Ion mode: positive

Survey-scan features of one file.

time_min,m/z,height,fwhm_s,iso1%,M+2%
11.10,287.622,4.1e0,5,-,-
11.12,581.268,8.1e0,4,-,-
11.13,580.282,1.9e1,4,-,-
11.13,141.000,1.7e1,8,-,-
11.13,102.127,4.1e0,4,-,-
11.13,278.802,2.0e0,4,-,-
11.14,130.968,2.7e1,5,-,-
11.14,115.968,2.3e1,6,9,-
11.14,479.305,1.6e1,4,-,-
11.14,165.994,1.2e1,3,-,-
11.14,101.507,7.1e0,10,-,-
11.14,259.213,4.1e0,6,-,-
11.14,142.955,4.1e0,5,-,-
11.15,140.952,7.1e0,3,-,-
11.15,145.927,6.1e0,5,-,-
11.15,283.231,4.1e0,4,-,-
11.15,171.992,1.4e1,5,-,-
11.15,561.270,1.3e1,5,-,-
11.15,109.516,4.1e0,5,-,-
11.16,195.922,4.1e0,2,-,-
11.17,632.181,1.3e1,6,-,-
11.17,169.977,1.2e1,2,-,-
11.17,142.960,6.1e0,5,-,-
11.18,102.130,6.1e0,5,-,-
11.18,201.015,5.1e0,4,-,-
11.19,112.519,1.5e1,9,-,-
11.19,479.278,1.0e1,4,-,-
11.19,458.808,2.0e0,3,-,-
11.20,143.961,2.9e1,4,-,-
11.20,100.012,1.2e1,15,-,-
11.21,140.997,1.5e1,4,-,-
11.22,111.985,1.4e1,8,-,-
11.24,184.986,3.0e1,2,-,-
11.25,130.007,1.2e1,6,-,-
11.25,258.878,8.1e0,4,-,-
11.26,158.006,1.2e1,3,-,-
11.26,259.207,1.5e1,4,-,-
11.27,130.965,2.5e1,4,-,-
11.27,524.302,5.1e0,2,-,-
11.28,100.958,6.1e0,3,-,-
11.28,169.984,6.1e0,6,-,-
11.28,535.201,4.1e0,5,-,-
11.29,334.248,2.8e1,5,-,-
11.29,182.960,1.2e1,5,-,-
11.29,137.975,5.1e0,2,-,-
11.29,124.957,5.1e0,4,-,-
11.29,147.964,5.1e0,5,-,-
11.30,558.168,2.8e1,6,-,-
11.30,241.885,2.2e1,17,-,-
11.31,559.173,2.1e1,5,-,-
11.31,102.034,4.1e0,5,-,-
11.31,115.966,2.6e1,29,-,-
11.31,101.071,1.4e1,6,-,-
11.31,182.986,1.4e1,3,-,-
11.31,156.974,1.3e1,5,-,-
11.31,165.991,1.0e1,5,-,-
11.32,143.960,2.8e1,4,-,-
11.32,115.963,2.7e1,9,-,-
11.33,165.985,1.2e1,10,-,-
11.33,471.240,9.1e0,4,-,-
11.33,145.927,5.4e0,5,-,-
11.34,471.139,8.5e0,3,-,-
11.35,489.253,1.8e1,11,-,-
11.35,110.520,9.1e0,5,-,-
11.36,102.029,5.1e0,4,-,-
11.37,523.302,2.0e1,5,-,-
11.38,171.991,6.1e0,3,-,-
11.39,140.956,8.5e0,5,-,-
11.40,632.186,1.6e1,9,-,-
11.41,112.517,1.7e1,3,-,-
11.42,114.972,4.1e0,5,-,-
11.42,186.954,2.6e1,3,-,-
11.42,159.963,1.0e1,6,-,-
11.42,223.990,5.1e0,4,-,-
11.43,146.989,4.1e0,5,-,-
11.44,601.270,7.1e0,4,-,-
11.44,403.157,3.0e0,5,-,-
11.45,633.193,2.7e1,4,-,-
11.45,635.194,2.2e1,5,-,-
11.46,261.222,1.5e1,6,-,-
11.46,101.069,1.1e1,7,-,-
11.47,143.961,2.4e1,5,-,-
11.47,597.297,2.3e1,8,-,-
11.48,169.977,1.2e1,3,-,-
11.49,139.989,3.7e1,8,-,-
11.49,125.965,7.7e0,7,-,-
11.49,522.008,5.1e0,7,-,-
11.51,112.959,2.0e1,4,-,-
11.51,112.519,1.8e1,6,-,-
11.52,473.142,4.1e0,3,-,-
11.52,652.228,3.0e0,3,-,-
11.53,241.884,2.4e1,11,-,-
11.53,243.887,8.1e0,6,-,-
11.53,636.175,5.1e0,4,-,-
11.53,102.503,3.0e0,3,-,-
11.53,111.521,2.7e1,7,-,-
11.53,156.986,9.2e0,6,-,-
11.54,158.005,1.6e1,6,-,-
11.55,165.990,8.7e0,4,-,-
11.55,112.080,4.1e0,4,-,-
